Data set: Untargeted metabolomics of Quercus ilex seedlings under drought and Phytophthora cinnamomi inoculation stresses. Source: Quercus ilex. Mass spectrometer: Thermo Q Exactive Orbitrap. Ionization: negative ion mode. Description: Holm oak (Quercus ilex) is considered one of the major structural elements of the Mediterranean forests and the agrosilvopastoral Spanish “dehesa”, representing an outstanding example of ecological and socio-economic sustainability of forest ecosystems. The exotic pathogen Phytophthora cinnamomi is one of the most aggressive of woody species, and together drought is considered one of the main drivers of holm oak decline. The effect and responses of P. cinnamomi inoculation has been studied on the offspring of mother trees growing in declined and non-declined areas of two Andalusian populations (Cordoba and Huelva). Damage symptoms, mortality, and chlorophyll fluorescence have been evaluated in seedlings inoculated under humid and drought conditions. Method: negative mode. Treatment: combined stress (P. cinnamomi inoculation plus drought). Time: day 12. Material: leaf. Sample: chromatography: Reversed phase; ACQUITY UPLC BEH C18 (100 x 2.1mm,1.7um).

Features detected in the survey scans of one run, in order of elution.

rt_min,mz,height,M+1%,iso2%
5.96,381.1318,4.4e5,-,-
5.96,479.1194,4.2e5,-,-
5.96,271.1549,3.9e5,-,-
5.97,523.1638,2.5e6,-,-
5.97,413.1438,2.2e6,17,-
5.97,569.2231,2.0e6,23,-
5.97,443.1321,1.6e6,-,-
5.97,507.1868,1.1e6,-,-
5.97,669.1945,5.9e5,-,-
5.97,481.1316,4.0e5,-,-
5.97,519.1872,3.6e5,-,-
5.98,112.9818,2.4e6,-,-
5.98,855.3650,1.7e6,-,-
5.98,695.5067,1.1e6,-,-
5.98,359.1346,1.1e6,-,-
5.98,613.2127,5.0e5,23,-
5.98,503.1538,3.8e5,-,-
6.00,611.2552,3.9e6,30,-
6.00,627.1382,3.0e6,34,-
6.00,572.1981,2.7e6,29,-
6.00,131.0712,2.6e6,-,-
6.00,511.2403,1.8e6,-,-
6.00,173.0817,1.7e6,-,-
6.00,645.1774,1.5e6,36,-
6.00,463.2182,1.4e6,22,-
6.00,629.1597,1.3e6,24,-
6.00,561.1954,1.2e6,19,-
6.00,621.1834,9.3e5,30,-
6.00,527.2343,9.1e5,37,-
6.00,639.1601,7.4e5,-,-
6.00,465.1974,7.1e5,-,-
6.00,608.1188,5.6e5,-,-
6.00,127.3028,4.9e5,-,-
6.00,595.1687,4.6e5,-,-
6.00,609.1262,4.6e5,-,-
6.00,619.2396,4.4e5,-,-
6.00,179.0714,4.1e5,-,-
6.01,743.1073,1.5e6,-,-
6.01,647.2341,1.2e6,-,-
6.01,373.1289,1.1e6,-,-
6.01,461.2026,1.0e6,-,-
6.01,393.1764,9.9e5,-,-
6.01,959.4123,8.2e5,-,-
6.01,499.2029,7.4e5,26,-
6.01,491.1922,6.5e5,-,-
6.01,633.2548,5.8e5,-,-
6.01,674.2557,4.7e5,-,-
6.01,759.1695,3.6e5,-,-
6.03,621.0856,1.4e6,-,-
6.03,697.0801,1.3e6,31,-
6.03,473.1653,1.1e6,-,-
6.03,597.0882,1.1e6,46,-
6.03,635.0808,7.1e5,-,-
6.03,673.2135,6.0e5,39,-
6.03,91.4609,4.5e5,-,-
6.03,525.1977,4.2e5,-,-
6.04,589.2289,3.5e6,34,-
6.04,372.2500,3.2e6,-,-
6.04,440.2375,2.4e6,-,-
6.04,567.2081,1.5e6,36,-
6.04,547.0703,1.5e6,24,-
6.04,661.1954,1.3e6,33,-
6.04,649.2502,1.0e6,35,-
6.04,501.0650,8.0e5,-,-
6.04,563.1948,7.8e5,-,-
6.04,403.1143,7.2e5,-,-
6.04,431.0615,6.4e5,-,-
6.04,635.1955,5.5e5,-,-
6.04,435.2238,5.4e5,-,-
6.04,521.2026,5.3e5,-,-
6.04,272.9992,3.9e5,-,-
6.05,467.1768,3.1e6,19,-
6.05,283.1549,2.4e6,18,-
6.05,625.2135,1.7e6,-,-
6.05,525.1609,1.0e6,-,-
6.05,601.2293,9.0e5,41,-
6.05,239.1651,7.5e5,-,-
6.05,593.1486,6.3e5,-,-
6.05,207.0661,5.2e5,-,-
6.05,671.2319,4.8e5,-,-
6.05,743.2344,3.9e5,-,-
6.07,597.2761,2.7e6,26,-
6.07,361.1502,2.5e6,22,-
6.07,533.1271,1.2e6,-,-
6.07,545.2234,7.1e5,-,-
6.07,617.2234,5.5e5,-,-
6.07,305.1505,4.7e5,-,-
6.07,563.2338,3.8e5,-,-
6.07,429.1379,3.8e5,-,-
6.08,110.9757,2.3e6,-,-
6.08,473.1300,2.2e6,-,-
6.08,232.9442,1.3e6,-,-
6.08,347.1709,8.4e5,-,-
6.08,216.9282,7.8e5,-,-
6.08,403.1398,6.5e5,-,-
6.08,459.1292,4.5e5,-,-
6.08,583.2195,4.4e5,-,-
6.09,417.1401,1.8e6,18,69
6.09,423.2963,8.9e5,-,-
6.09,583.1662,8.1e5,-,-
6.09,497.2241,6.1e5,-,-
6.09,217.1080,4.2e5,-,-
6.11,549.1012,2.8e6,24,-
6.11,579.2271,2.1e6,26,-
6.11,525.2189,2.0e6,30,-
6.11,433.1503,1.4e6,24,-
6.11,591.1510,1.3e6,38,-
6.11,537.2182,1.2e6,25,-
6.11,465.1189,1.2e6,-,-
6.11,471.1864,9.9e5,-,-
6.11,585.1777,9.6e5,26,-
6.11,555.2241,8.7e5,-,-
6.11,579.1120,7.5e5,-,-
6.11,173.0817,6.8e5,-,-
6.11,539.1743,6.6e5,-,-
6.11,567.1706,3.5e5,-,-
6.12,517.1900,4.1e6,23,-
6.12,431.1920,2.8e6,24,-
6.12,523.2391,1.8e6,24,-
6.12,563.1939,8.7e5,-,-
6.12,569.1619,7.0e5,-,-
6.12,595.2028,5.7e5,-,-
6.12,555.1710,5.3e5,-,-
6.12,549.1271,5.1e5,-,-
6.12,502.1147,4.2e5,-,-
6.12,449.1449,4.2e5,-,-
6.12,449.2356,3.6e5,-,-
6.14,499.1797,3.0e6,25,-
6.14,519.1713,2.9e6,24,33
6.14,615.2262,2.1e6,33,-
6.14,485.1794,1.4e6,-,-
6.14,511.1449,1.0e6,-,-
6.14,587.1589,9.6e5,-,-
6.14,515.1750,8.5e5,-,-
6.14,355.1031,7.6e5,-,-
6.14,491.2134,6.5e5,-,-
6.14,491.1381,6.4e5,-,-
6.14,319.1394,6.2e5,-,-
6.14,497.2030,5.4e5,-,-
6.15,662.3897,3.0e6,33,-
6.15,637.2111,2.8e6,36,-
6.15,682.3482,2.7e6,35,-
6.15,112.9815,2.3e6,-,-
6.15,627.4083,2.2e6,-,-
6.15,212.9107,1.4e6,-,-
6.15,435.1871,1.2e6,23,-
6.15,591.2057,1.2e6,-,-
6.15,635.2532,9.8e5,-,-
6.15,676.3956,8.6e5,-,-
6.15,621.1955,6.8e5,-,-
6.16,651.0962,1.8e6,38,-
6.16,727.0913,1.6e6,47,-
6.16,503.1403,1.4e6,-,-
6.16,375.1658,1.2e6,-,-
6.16,393.1765,1.0e6,16,-
6.16,665.0907,9.8e5,-,-
6.16,541.1743,7.8e5,-,-
6.16,461.1648,7.5e5,20,-
6.16,671.1979,7.1e5,-,-
6.16,564.4094,6.2e5,-,-
6.16,443.1535,4.7e5,-,-
6.16,633.2569,4.2e5,-,-
6.16,665.2422,4.2e5,-,-
6.18,537.2548,2.7e6,24,-
6.18,214.1448,2.5e6,-,-
6.18,813.2973,1.4e6,43,-
6.18,643.1303,1.1e6,35,-
6.18,627.0987,8.8e5,30,-
6.18,505.1931,5.4e5,-,-
6.18,387.1196,5.0e5,-,-
6.18,429.1760,4.1e5,-,-
6.18,569.1845,3.5e5,-,-
6.19,635.1955,3.9e6,33,-
6.19,130.9440,3.6e6,-,-
6.19,445.1690,2.0e6,20,-
6.19,603.2449,1.9e6,36,-
6.19,649.2503,1.3e6,31,-
6.19,589.1906,7.2e5,-,-
6.19,531.1850,6.2e5,-,-
6.19,605.1663,4.3e5,-,-
6.20,447.0568,2.2e6,20,-
6.20,435.1294,1.7e6,-,-
6.20,481.1350,1.6e6,-,-
6.20,465.1188,1.5e6,-,-
6.20,549.1222,1.5e6,-,-
6.20,525.1607,1.2e6,-,-
6.20,423.2964,1.2e6,-,-
6.20,495.2084,1.1e6,-,-
6.20,441.1975,1.1e6,-,-
6.20,491.2838,7.3e5,-,-
6.20,567.2080,7.0e5,-,-
6.20,579.1115,6.0e5,-,-
6.20,593.1483,4.7e5,-,-
6.22,403.1607,3.1e6,19,31
6.22,110.9757,2.4e6,-,-
6.22,403.1144,1.9e6,21,-
6.22,617.2236,1.7e6,40,-
6.22,421.2805,1.4e6,-,-
6.22,726.1253,1.1e6,-,-
6.22,683.2166,8.5e5,-,-
